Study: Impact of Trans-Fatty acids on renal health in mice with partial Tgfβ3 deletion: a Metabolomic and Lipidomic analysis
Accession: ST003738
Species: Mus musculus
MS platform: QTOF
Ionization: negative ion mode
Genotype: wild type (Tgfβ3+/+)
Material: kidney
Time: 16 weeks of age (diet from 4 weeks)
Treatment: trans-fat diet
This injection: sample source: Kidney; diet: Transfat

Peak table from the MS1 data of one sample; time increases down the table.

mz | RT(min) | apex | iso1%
264.965 | 18.85 | 2.5e3 | -
1110.176 | 18.85 | 1.1e3 | -
987.630 | 18.85 | 1.1e3 | -
474.979 | 18.85 | 8.7e2 | -
1129.623 | 18.86 | 9.0e2 | -
858.619 | 18.88 | 1.2e3 | -
1003.603 | 18.88 | 1.1e3 | 69
988.625 | 18.88 | 1.1e3 | -
607.039 | 18.88 | 1.1e3 | -
163.924 | 18.88 | 1.1e3 | -
180.900 | 18.88 | 9.4e2 | -
385.981 | 18.90 | 2.0e3 | -
668.619 | 18.90 | 1.9e3 | -
1052.690 | 18.90 | 1.0e3 | -
146.959 | 18.91 | 1.1e3 | -
993.649 | 18.93 | 3.6e3 | -
1124.169 | 18.93 | 2.0e3 | -
1002.598 | 18.93 | 1.4e3 | -
958.622 | 18.95 | 1.3e3 | 57
166.866 | 18.95 | 9.6e2 | -
170.987 | 18.96 | 9.5e2 | -
798.656 | 18.96 | 9.4e2 | -
1127.167 | 18.98 | 1.2e3 | -
301.932 | 18.98 | 1.0e3 | -
1125.170 | 19.00 | 2.1e3 | -
771.482 | 19.01 | 1.7e3 | -
859.528 | 19.01 | 1.4e3 | 62
773.478 | 19.01 | 1.2e3 | -
449.972 | 19.01 | 9.6e2 | -
117.930 | 19.01 | 9.3e2 | -
646.614 | 19.03 | 3.3e3 | 41
762.587 | 19.03 | 1.3e3 | 54
1128.166 | 19.03 | 8.7e2 | -
772.483 | 19.08 | 8.9e2 | -
769.507 | 19.15 | 1.5e3 | -
765.623 | 19.15 | 1.2e3 | -
780.550 | 19.15 | 1.0e3 | -
981.648 | 19.15 | 9.9e2 | -
756.590 | 19.16 | 1.6e3 | 48
670.591 | 19.16 | 1.2e3 | -
522.972 | 19.16 | 9.5e2 | -
762.574 | 19.16 | 9.1e2 | -
1024.938 | 19.16 | 8.9e2 | -
771.499 | 19.18 | 1.2e3 | -
697.610 | 19.18 | 1.0e3 | -
131.951 | 19.18 | 1.0e3 | -
1096.197 | 19.18 | 8.9e2 | -
748.605 | 19.18 | 8.9e2 | -
217.861 | 19.20 | 9.6e2 | -
163.924 | 19.20 | 9.5e2 | -
913.662 | 19.21 | 2.6e3 | -
779.542 | 19.21 | 2.0e3 | -
352.856 | 19.21 | 1.5e3 | -
877.700 | 19.23 | 3.3e3 | 51
738.661 | 19.25 | 1.0e3 | -
146.961 | 19.26 | 1.0e3 | -
606.039 | 19.28 | 2.0e3 | -
914.666 | 19.31 | 1.4e3 | -
339.988 | 19.31 | 1.3e3 | -
1103.143 | 19.31 | 1.0e3 | -
922.939 | 19.31 | 9.5e2 | -
1097.198 | 19.31 | 8.7e2 | -
328.956 | 19.35 | 2.0e3 | -
1100.147 | 19.35 | 1.2e3 | 103
920.650 | 19.35 | 1.0e3 | 77
384.983 | 19.38 | 3.1e3 | -
162.839 | 19.38 | 1.1e3 | -
295.991 | 19.40 | 1.2e3 | -
329.029 | 19.40 | 1.1e3 | -
176.952 | 19.41 | 1.2e3 | -
129.868 | 19.41 | 9.3e2 | -
449.971 | 19.45 | 1.2e3 | -
774.954 | 19.45 | 8.9e2 | -
375.951 | 19.46 | 2.1e3 | -
860.637 | 19.46 | 1.1e3 | -
255.009 | 19.46 | 1.0e3 | -
1102.143 | 19.48 | 1.3e3 | -
338.985 | 19.50 | 2.9e3 | -
254.936 | 19.50 | 2.3e3 | -
129.937 | 19.50 | 1.1e3 | -
256.935 | 19.51 | 1.0e3 | -
460.001 | 19.51 | 8.9e2 | -
522.979 | 19.51 | 8.9e2 | -
458.002 | 19.53 | 3.3e3 | -
355.029 | 19.53 | 2.2e3 | -
1126.168 | 19.55 | 1.8e3 | -
447.975 | 19.55 | 1.7e3 | 44
330.952 | 19.56 | 9.7e2 | -
523.988 | 19.56 | 8.8e2 | -
370.003 | 19.58 | 1.5e3 | -
374.955 | 19.58 | 1.3e3 | -
301.932 | 19.58 | 8.8e2 | -
532.019 | 19.60 | 2.5e3 | -
1114.144 | 19.61 | 1.6e3 | -
180.973 | 19.65 | 3.6e3 | -
794.432 | 19.65 | 2.5e3 | 45
160.842 | 19.65 | 1.0e3 | -
804.461 | 19.66 | 2.6e3 | 48
814.489 | 19.66 | 1.3e3 | 55
299.027 | 19.66 | 8.9e2 | -
1118.137 | 19.68 | 1.0e3 | -
1116.140 | 19.70 | 1.7e3 | -
522.967 | 19.70 | 1.3e3 | -
790.481 | 19.70 | 1.1e3 | -
522.990 | 19.70 | 1.0e3 | -
650.866 | 19.70 | 8.8e2 | -
706.635 | 19.71 | 1.0e3 | -
175.962 | 19.71 | 8.8e2 | -
871.691 | 19.73 | 1.2e3 | -
596.007 | 19.75 | 1.1e3 | -
122.931 | 19.75 | 9.0e2 | -
1117.139 | 19.76 | 1.2e3 | -
129.868 | 19.78 | 9.2e2 | -
764.602 | 19.80 | 1.1e3 | -
762.622 | 19.81 | 2.5e3 | 51
775.493 | 19.81 | 1.0e3 | -
776.571 | 19.83 | 2.8e3 | 61
562.964 | 19.83 | 1.2e3 | -
648.630 | 19.85 | 2.7e3 | 48
780.578 | 19.85 | 1.3e3 | 55
773.497 | 19.85 | 1.3e3 | -
861.543 | 19.85 | 9.6e2 | -
862.699 | 19.86 | 2.0e3 | -
849.663 | 19.88 | 1.3e3 | -
310.964 | 19.88 | 1.1e3 | -
560.977 | 19.88 | 8.7e2 | -
996.668 | 19.90 | 2.1e3 | -
799.670 | 19.93 | 1.4e3 | -
1115.144 | 19.93 | 1.3e3 | -
995.664 | 19.95 | 3.2e3 | -
160.842 | 20.01 | 1.2e3 | -
1175.164 | 20.01 | 1.0e3 | -
1063.651 | 20.03 | 1.6e3 | -
1185.194 | 20.03 | 1.0e3 | -
990.641 | 20.05 | 1.2e3 | -
989.647 | 20.05 | 1.0e3 | -
250.145 | 20.05 | 9.4e2 | -
1174.166 | 20.06 | 1.1e3 | -
180.973 | 20.08 | 3.2e3 | -
1004.615 | 20.08 | 1.2e3 | 89
330.952 | 20.08 | 9.3e2 | -
301.932 | 20.10 | 9.9e2 | -
257.919 | 20.11 | 9.4e2 | -
148.901 | 20.13 | 9.6e2 | -
604.983 | 20.16 | 9.1e2 | -
329.029 | 20.18 | 1.0e3 | -
241.058 | 20.18 | 9.2e2 | -
533.020 | 20.20 | 1.2e3 | -
521.991 | 20.21 | 1.2e3 | -
180.973 | 20.25 | 2.9e3 | -
1064.655 | 20.26 | 9.1e2 | -
225.003 | 20.28 | 9.7e2 | -
299.935 | 20.30 | 2.1e3 | -
793.654 | 20.31 | 9.9e2 | -
1080.720 | 20.31 | 9.2e2 | -
137.899 | 20.33 | 1.1e3 | -
116.986 | 20.33 | 9.2e2 | -
918.670 | 20.38 | 3.1e3 | 69
204.983 | 20.38 | 1.5e3 | -
160.976 | 20.38 | 1.3e3 | -
180.918 | 20.40 | 8.7e2 | -
740.677 | 20.41 | 1.2e3 | -
454.974 | 20.45 | 8.8e2 | -
708.651 | 20.46 | 1.1e3 | -
235.942 | 20.48 | 2.8e3 | -
1189.163 | 20.48 | 1.3e3 | -
162.839 | 20.48 | 1.1e3 | -
295.991 | 20.50 | 9.5e2 | -
146.960 | 20.51 | 1.6e3 | -
755.075 | 20.51 | 8.8e2 | -
165.979 | 20.53 | 1.0e3 | -
142.896 | 20.55 | 1.1e3 | -
129.867 | 20.56 | 9.9e2 | -
1191.159 | 20.58 | 1.2e3 | 77
1186.189 | 20.58 | 9.2e2 | 78
173.870 | 20.60 | 1.0e3 | -
299.027 | 20.60 | 8.7e2 | -
1199.189 | 20.61 | 1.3e3 | -
1190.159 | 20.63 | 1.3e3 | -
116.986 | 20.63 | 1.2e3 | -
196.920 | 20.63 | 9.2e2 | -
255.008 | 20.63 | 9.2e2 | -
460.985 | 20.65 | 1.1e3 | -
180.915 | 20.65 | 1.1e3 | -
670.028 | 20.66 | 1.2e3 | -
180.900 | 20.68 | 1.4e3 | -
1198.188 | 20.68 | 1.3e3 | -
151.896 | 20.68 | 9.7e2 | -
1178.153 | 20.68 | 8.7e2 | -
178.951 | 20.70 | 1.1e3 | -
163.925 | 20.70 | 8.8e2 | -
94.919 | 20.70 | 8.8e2 | -
1176.161 | 20.73 | 1.2e3 | 88
257.919 | 20.73 | 9.5e2 | -
606.967 | 20.73 | 9.0e2 | -
1200.187 | 20.76 | 1.5e3 | -
396.891 | 20.80 | 1.1e3 | 73
213.015 | 20.80 | 8.7e2 | -
131.995 | 20.81 | 1.0e3 | -
204.941 | 20.81 | 9.4e2 | -
